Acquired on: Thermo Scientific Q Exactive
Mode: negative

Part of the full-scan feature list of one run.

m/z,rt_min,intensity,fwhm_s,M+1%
75.008,6.45,1.3e6,17,-
780.000,6.45,3.3e5,2,-
141.071,6.45,8.1e6,2,-
574.993,6.45,1.0e6,21,16
116.972,6.46,2.2e6,8,-
283.028,6.46,5.6e5,24,10
697.998,6.46,3.0e5,6,-
141.071,6.48,8.0e6,3,-
140.963,6.49,9.5e6,11,-
99.006,6.50,1.9e6,10,-
119.017,6.51,3.0e6,4,4
304.853,6.51,5.8e5,7,-
122.022,6.51,5.5e5,19,-
225.994,6.52,6.4e5,16,-
365.031,6.52,3.4e5,14,-
299.006,6.53,3.2e5,19,-
142.074,6.53,3.1e5,6,-
389.291,6.53,3.1e5,14,-
89.024,6.54,1.4e6,4,-
140.992,6.54,4.6e5,3,-
141.000,6.54,3.8e5,5,-
142.996,6.56,5.5e5,36,-
118.005,6.57,5.0e5,6,-
141.037,6.58,3.2e5,7,-
143.991,6.59,4.9e6,16,3
134.047,6.59,3.4e6,19,-
179.038,6.60,4.8e6,9,6
119.017,6.60,4.3e6,6,4
197.048,6.60,4.5e5,8,-
118.993,6.62,2.9e5,12,-
140.963,6.63,3.5e6,3,-
156.991,6.63,1.1e6,19,-
126.905,6.64,6.8e5,5,-
140.965,6.65,5.6e5,5,-
140.964,6.67,2.3e6,3,-
141.071,6.67,2.3e6,3,-
146.966,6.68,1.1e7,5,-
73.029,6.68,4.1e5,3,-
92.975,6.68,3.0e5,20,-
141.071,6.70,2.8e6,8,-
126.905,6.70,8.4e5,37,-
158.939,6.70,4.1e5,9,-
201.025,6.71,2.0e6,17,6
85.999,6.71,1.8e6,147,-
217.003,6.71,1.3e6,18,7
160.935,6.71,3.8e5,5,-
328.984,6.71,3.4e5,22,-
246.981,6.72,4.6e5,44,-
119.017,6.74,4.5e5,3,-
105.989,6.77,8.7e6,172,-
92.975,6.77,3.3e5,162,-
141.071,6.82,7.1e5,6,-
140.963,6.83,3.9e5,2,-
140.964,6.85,3.4e5,5,-
162.960,6.87,4.8e5,78,-
228.932,6.88,4.3e5,40,-
270.942,6.88,2.9e5,48,-
204.970,6.90,5.2e5,76,-
140.963,6.95,3.9e5,8,-
115.004,6.96,8.5e5,61,-
140.963,7.02,3.2e5,7,-
165.019,7.04,3.0e5,29,-
134.895,7.08,3.3e5,95,-
119.017,7.22,5.1e5,4,-
126.905,7.47,3.9e5,487,-
118.005,7.50,7.3e5,470,-
119.017,7.67,5.6e5,28,-
181.135,7.78,3.0e5,148,-
119.018,8.00,4.7e5,4,-
138.020,8.08,2.9e5,543,-
255.233,8.09,1.1e6,131,15
283.264,8.09,6.3e5,114,-
119.017,8.15,5.6e5,11,-
83.025,8.19,1.3e6,370,4
242.176,8.20,5.1e5,99,15
119.018,8.29,4.4e5,4,-
157.087,8.30,5.5e5,105,-
117.019,8.42,8.7e5,22,-
120.035,8.42,4.6e5,28,-
119.017,8.48,5.3e5,10,-
119.018,8.50,5.0e5,4,-
119.017,8.59,5.2e5,2,-
103.004,8.61,1.5e6,29,4
121.030,8.70,1.9e6,10,-
121.031,8.75,1.8e6,10,-
119.018,8.75,4.7e5,2,-
121.030,8.82,2.0e6,32,-
201.025,8.83,1.5e6,68,-
121.031,8.87,1.8e6,32,-
217.003,8.88,7.5e5,65,7
119.017,8.89,4.6e5,4,-
119.018,8.99,4.8e5,4,-
119.018,9.11,4.6e5,4,-
96.960,9.24,2.9e6,18,-
115.004,9.24,9.2e5,14,-
236.953,9.63,3.9e5,19,-
161.914,9.63,3.4e5,18,-
194.906,9.64,2.2e6,36,-
158.939,9.64,6.4e5,19,2
195.906,9.64,3.5e5,18,-
136.892,9.66,3.5e5,18,-
116.929,9.67,4.4e6,21,-
134.895,9.67,1.1e6,19,-
117.929,9.67,5.2e5,19,8
99.926,9.67,2.9e5,42,-
119.017,9.79,7.7e5,60,-
121.031,10.11,1.8e6,12,-
121.030,10.20,1.7e6,9,-
119.018,10.23,6.7e5,5,-
75.008,10.32,4.8e6,2,2
134.047,10.32,4.5e6,2,5
98.025,10.32,5.3e5,2,-
111.020,10.32,5.3e5,2,-
119.018,10.32,4.8e5,4,-
118.993,10.32,3.3e5,2,-
128.035,10.32,3.2e5,2,-
235.953,10.59,4.8e5,98,-
181.947,10.62,3.1e5,16,-
314.905,10.79,5.1e5,173,-
96.960,10.80,7.2e5,8,-
254.913,10.80,6.4e5,80,-
176.936,10.92,1.1e6,57,-
390.900,10.92,3.6e5,41,-
78.959,10.93,4.3e6,70,-
96.970,10.94,2.7e7,73,-
97.000,10.97,2.9e5,7,-
96.960,10.98,7.9e5,10,-
194.946,11.00,3.0e6,65,-
292.923,11.00,1.6e6,44,-
96.960,11.06,7.3e5,5,-
121.030,11.09,1.8e6,37,-
96.960,11.12,7.9e5,6,-
412.882,11.15,4.4e5,74,-
119.018,11.25,4.8e5,4,-
96.960,11.31,6.0e5,3,-
196.895,11.32,1.2e6,68,-
157.123,11.32,3.7e5,238,-
96.960,11.37,6.0e5,8,-
96.960,11.52,5.7e5,3,-
96.960,11.55,5.5e5,2,-
96.960,11.59,5.2e5,6,-
159.965,11.72,8.7e5,194,-
96.960,11.76,4.6e5,2,-
96.960,11.80,4.4e5,9,-
216.928,11.87,7.0e5,231,-
119.017,11.97,6.3e5,45,-
119.018,12.18,5.2e5,5,-
96.960,12.28,3.5e5,5,-
96.960,12.32,3.7e5,2,-
119.017,12.36,5.3e5,2,-
178.973,12.38,5.4e5,433,-
119.017,12.39,5.7e5,4,-
96.960,12.39,3.9e5,4,-
119.017,12.44,5.5e5,8,-
119.018,12.56,5.0e5,3,-
119.018,12.62,4.4e5,3,-
119.018,12.67,4.5e5,4,-
96.960,12.69,3.2e5,5,-
181.947,12.72,2.9e5,247,-
121.030,12.73,1.7e6,55,-
119.017,12.73,5.2e5,5,-
146.966,12.73,3.9e5,28,-
235.953,12.83,3.8e5,27,-
96.960,12.88,3.9e5,9,-
115.004,12.90,4.6e5,14,7
96.960,12.93,7.2e5,3,-
103.004,12.93,5.1e5,8,4
133.014,12.93,4.5e5,10,7
88.988,12.98,1.0e6,15,-
194.906,13.04,1.5e6,153,-
196.895,13.05,1.7e6,20,-
96.960,13.05,1.6e6,13,-
116.929,13.05,1.5e6,18,-
292.923,13.09,5.7e5,32,-
118.993,13.15,3.6e5,5,5
254.913,13.26,6.3e5,43,-
96.960,13.26,5.9e5,4,-
119.017,13.36,7.2e5,17,-
119.018,13.47,6.9e5,3,-
120.035,13.48,9.7e5,7,-
118.993,13.48,3.3e5,3,-
121.030,13.55,1.7e6,11,-
119.077,13.55,3.0e5,6,-
96.960,13.65,3.4e5,13,-
119.017,14.15,7.8e5,50,-
78.959,14.32,1.1e6,3,-
119.017,14.32,7.9e5,8,-
121.031,14.36,7.8e6,2,2
118.993,14.36,4.5e5,2,-
78.959,14.38,1.1e6,30,-
121.031,14.45,1.3e7,2,2
75.008,14.45,3.1e6,2,2
120.035,14.45,2.6e6,2,1
180.088,14.45,1.4e6,2,5
103.040,14.45,5.2e5,3,-
119.077,14.45,4.6e5,3,-
118.993,14.45,4.2e5,17,5
124.040,14.45,3.2e5,2,-
111.020,14.45,3.2e5,3,-
98.025,14.45,3.0e5,2,-
121.030,14.80,1.6e6,4,-
235.953,14.81,1.0e6,105,-
119.017,14.81,8.0e5,25,-
121.030,14.94,1.6e6,6,-
78.959,14.95,9.6e5,22,-
121.030,15.01,1.7e6,13,-
119.077,15.08,3.1e5,5,5
146.966,15.12,6.3e5,96,-
121.031,15.18,1.3e7,2,2
120.035,15.18,2.6e6,2,-
119.018,15.18,5.9e5,2,-
118.993,15.18,3.7e5,9,-
75.008,15.32,3.6e6,2,2
180.088,15.32,2.7e6,2,6
118.993,15.32,4.8e5,4,5
98.025,15.32,3.9e5,2,-
119.017,15.40,6.5e5,7,-
217.003,15.47,7.3e5,25,-
123.902,15.48,3.6e5,24,-
147.030,15.49,3.9e5,9,6
180.088,15.50,3.9e6,4,6
121.031,15.51,9.8e6,4,-
120.035,15.51,2.0e6,5,2
133.014,15.51,6.4e5,11,-
87.009,15.51,5.2e5,7,3
119.077,15.51,4.9e5,4,-
111.009,15.51,3.3e5,5,-
89.024,15.52,4.9e6,12,4
191.020,15.52,4.6e6,6,7
75.008,15.52,3.5e6,5,2
103.040,15.52,9.0e5,13,5
118.993,15.52,5.7e5,4,5
96.960,15.52,5.5e5,7,-
134.047,15.54,6.4e6,13,6
111.020,15.54,5.6e5,8,-
98.025,15.54,4.7e5,7,-
92.011,15.54,3.2e5,5,-
131.071,15.54,3.1e5,13,-
118.993,15.55,6.1e5,4,-
88.988,15.55,6.0e5,11,-
196.895,15.55,2.8e6,5,-
412.882,15.55,3.2e5,9,-
197.895,15.55,3.1e5,4,11
156.991,15.56,9.7e5,35,-
119.076,15.56,4.6e5,4,-
96.970,15.57,3.4e7,17,0
292.923,15.57,1.4e6,8,-
78.959,15.58,4.8e6,15,-
194.946,15.58,2.8e6,14,-
176.936,15.58,9.9e5,12,-
390.900,15.58,4.0e5,6,-
314.905,15.58,3.5e5,49,-
118.993,15.58,3.4e5,3,-
121.031,15.60,1.3e7,2,2
97.000,15.60,3.2e5,3,-
119.077,15.61,6.0e5,5,4
118.993,15.63,4.6e5,3,-
119.017,15.70,8.6e5,6,-
119.076,15.70,3.4e5,2,-
96.960,15.71,3.8e5,2,-
118.993,15.74,3.6e5,7,-
119.077,15.76,4.2e5,12,-
87.009,15.78,6.2e5,10,-
118.993,15.78,5.8e5,4,-
96.960,15.79,4.7e5,6,-
180.088,15.80,3.5e6,4,7
119.017,15.81,9.0e5,3,-
119.077,15.81,3.2e5,3,-
119.017,15.86,9.8e5,7,-
124.040,15.90,1.1e6,2,7
148.061,15.90,6.4e5,3,-
94.030,15.90,4.7e5,2,-
95.025,15.90,3.9e5,2,-
109.041,15.90,3.6e5,2,-
123.056,15.90,3.1e5,2,-
119.017,15.92,9.5e5,6,-
254.913,15.92,8.6e5,120,-
96.960,15.94,5.5e5,10,-
130.087,16.00,3.9e6,21,6
116.072,16.00,2.1e6,21,5
121.031,16.02,4.7e6,8,-
119.017,16.03,1.0e6,8,-
180.088,16.07,5.5e6,2,6
121.031,16.07,4.5e6,9,-
118.993,16.07,5.9e5,6,-
119.076,16.07,4.7e5,11,5
222.098,16.07,4.0e5,6,-
102.056,16.07,3.6e5,63,-
74.024,16.07,3.6e5,65,-
96.960,16.11,6.3e5,11,-
151.061,16.16,3.7e5,56,-
119.017,16.22,9.6e5,12,-
96.960,16.25,6.7e5,9,-
119.077,16.25,3.8e5,6,-
119.077,16.29,4.9e5,4,-
118.993,16.31,5.9e5,5,4
119.077,16.32,3.1e5,2,-
96.960,16.35,6.3e5,8,-
274.872,16.35,3.0e5,91,-
121.031,16.38,1.3e7,3,2
120.035,16.38,2.8e6,3,-
119.077,16.38,5.6e5,4,-
118.993,16.41,4.0e5,7,-
119.017,16.47,9.7e5,10,-
119.077,16.52,5.1e5,7,-
118.993,16.53,5.5e5,7,-
180.088,16.54,3.2e6,2,6
119.077,16.56,3.8e5,11,-
121.031,16.59,3.3e6,6,-
174.947,16.67,1.6e6,129,-
121.030,16.68,1.7e6,3,-
119.017,16.68,9.5e5,8,-
118.993,16.71,5.4e5,4,5
119.018,16.72,8.3e5,4,-
118.993,16.74,4.1e5,3,6
121.031,16.76,1.4e7,2,2
120.035,16.76,3.1e6,2,1
96.960,16.78,7.1e5,12,-
118.993,16.79,4.5e5,4,-
180.088,16.80,3.4e6,2,6
121.031,16.80,2.8e6,4,-
119.076,16.84,4.3e5,8,-
119.018,16.88,8.6e5,3,-
96.960,16.89,6.7e5,5,-
121.030,16.90,1.9e6,3,-
119.017,16.91,9.3e5,4,-
121.031,16.95,5.3e6,2,-
118.993,16.95,5.6e5,5,-
119.018,16.96,8.0e5,2,-
96.960,17.00,6.3e5,3,-
119.017,17.01,9.3e5,4,-
119.018,17.04,7.4e5,2,-
121.031,17.06,1.0e7,2,-
96.960,17.08,6.3e5,5,-
121.031,17.09,9.1e6,2,-
119.077,17.09,5.5e5,7,-
96.960,17.12,6.1e5,2,-
119.077,17.13,3.9e5,7,-
252.924,17.15,5.0e5,118,-
121.031,17.24,3.7e7,2,2
120.035,17.24,7.8e6,2,-
255.233,17.24,3.4e6,2,14
283.264,17.24,1.3e6,2,16
135.045,17.24,9.3e5,2,-
124.040,17.24,9.3e5,3,-
94.030,17.24,7.4e5,2,-
108.046,17.24,6.9e5,2,-
123.056,17.24,6.6e5,2,-
109.041,17.24,6.3e5,2,-
269.212,17.24,3.5e5,2,-
293.176,17.24,2.9e5,5,14
164.072,17.29,3.1e5,9,16
121.031,17.32,1.8e7,2,2
120.035,17.32,3.8e6,2,-
119.077,17.32,6.7e5,11,-
119.018,17.32,6.3e5,2,-
162.077,17.34,1.1e6,13,6
96.960,17.36,6.0e5,15,-
118.993,17.38,5.1e5,6,-
119.017,17.42,9.9e5,8,-
118.993,17.42,3.4e5,4,-
119.035,17.46,7.9e7,151,5
120.035,17.46,5.3e6,2,14
180.088,17.46,5.2e6,2,6
101.024,17.46,1.0e6,2,4
124.040,17.46,9.8e5,2,6
222.098,17.46,4.7e5,3,-
161.045,17.46,3.2e5,3,-
119.018,17.52,8.2e5,3,-
118.993,17.53,4.4e5,4,-
119.018,17.54,8.8e5,7,-
121.031,17.56,4.9e6,5,-
272.883,17.56,5.3e5,96,-
121.030,17.61,1.6e6,3,-
119.018,17.63,8.6e5,2,-
119.077,17.63,4.5e5,2,-
194.906,17.64,2.9e6,116,-
121.031,17.65,7.0e6,2,-
118.993,17.65,4.8e5,2,-
195.906,17.66,4.9e5,100,-
156.998,17.67,3.0e5,83,-
121.030,17.68,1.7e6,4,-
119.018,17.69,8.8e5,4,-
119.076,17.69,5.4e5,7,-
118.994,17.70,3.1e5,2,-
236.953,17.73,2.9e5,51,-
118.993,17.75,4.8e5,4,5
121.031,17.78,8.6e6,2,-
119.077,17.78,4.4e5,4,-
118.994,17.79,3.1e5,4,-
121.030,17.81,2.3e6,17,-
118.993,17.81,3.5e5,4,-
235.953,17.82,1.7e6,36,-
119.076,17.84,3.3e5,10,-
118.993,17.87,3.4e5,4,-
121.031,17.90,2.1e6,13,-
172.958,17.90,1.0e6,32,-
118.993,17.93,3.2e5,10,5
94.981,18.09,7.1e6,110,-
95.980,18.09,3.9e5,101,-
105.989,18.39,5.6e6,49,-
85.999,18.39,3.1e6,49,1
124.984,18.51,4.5e5,52,-
116.929,18.53,1.4e6,51,-
106.041,18.75,4.1e5,5,-
106.041,18.97,4.2e5,6,-
106.041,19.59,3.4e5,3,-
